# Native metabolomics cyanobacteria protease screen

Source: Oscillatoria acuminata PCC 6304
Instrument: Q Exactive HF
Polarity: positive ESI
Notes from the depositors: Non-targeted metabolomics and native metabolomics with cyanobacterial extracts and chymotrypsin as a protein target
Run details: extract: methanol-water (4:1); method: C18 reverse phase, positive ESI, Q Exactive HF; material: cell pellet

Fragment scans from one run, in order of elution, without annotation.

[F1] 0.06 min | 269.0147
TALL (above 25% of base peak): 73.047; 91.058; 93.055; 231.000; 254.958; 266.996 | MEDIUM (5-25%): 75.044; 93.060; 125.895; 220.959; 228.999; 229.021; 240.945; 253.952

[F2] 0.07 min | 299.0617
TALL (above 25% of base peak): 268.996; 285.030 | MEDIUM (5-25%): 73.047; 91.058; 269.838; 299.062

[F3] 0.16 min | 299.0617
TALL (above 25% of base peak): 268.995; 285.029 | MEDIUM (5-25%): 73.048; 91.058; 214.971

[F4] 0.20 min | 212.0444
TALL (above 25% of base peak): 60.910; 103.036; 212.047

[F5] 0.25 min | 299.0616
TALL (above 25% of base peak): 73.048; 268.998; 285.029 | MEDIUM (5-25%): 63.896; 91.058; 148.921; 173.912; 184.016; 283.049

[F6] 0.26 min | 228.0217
TALL (above 25% of base peak): 66.367; 83.851; 96.654

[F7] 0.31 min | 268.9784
TALL (above 25% of base peak): 268.977 | SHORT (below 5%): 73.047; 91.058; 93.054; 100.083; 144.810; 221.824; 230.997; 254.958; 266.996

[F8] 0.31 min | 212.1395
TALL (above 25% of base peak): 212.141 | MEDIUM (5-25%): 58.065; 76.087

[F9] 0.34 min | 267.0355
TALL (above 25% of base peak): 73.047; 91.058; 229.001; 252.983 | MEDIUM (5-25%): 77.989; 124.951; 198.004; 225.043; 240.948; 265.019; 267.033

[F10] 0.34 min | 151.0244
TALL (above 25% of base peak): 53.974; 81.070; 93.070; 95.086; 105.070; 107.086; 109.066; 109.101; 111.080; 117.966; 123.081; 124.087; 140.982; 151.024

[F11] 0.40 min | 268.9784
TALL (above 25% of base peak): 268.978 | MEDIUM (5-25%): 220.199 | SHORT (below 5%): 169.975; 266.998

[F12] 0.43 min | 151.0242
TALL (above 25% of base peak): 67.055; 81.070; 95.086; 109.065; 109.102; 123.080; 151.024 | MEDIUM (5-25%): 56.923; 59.976; 69.048; 81.871; 95.049; 105.070; 107.086
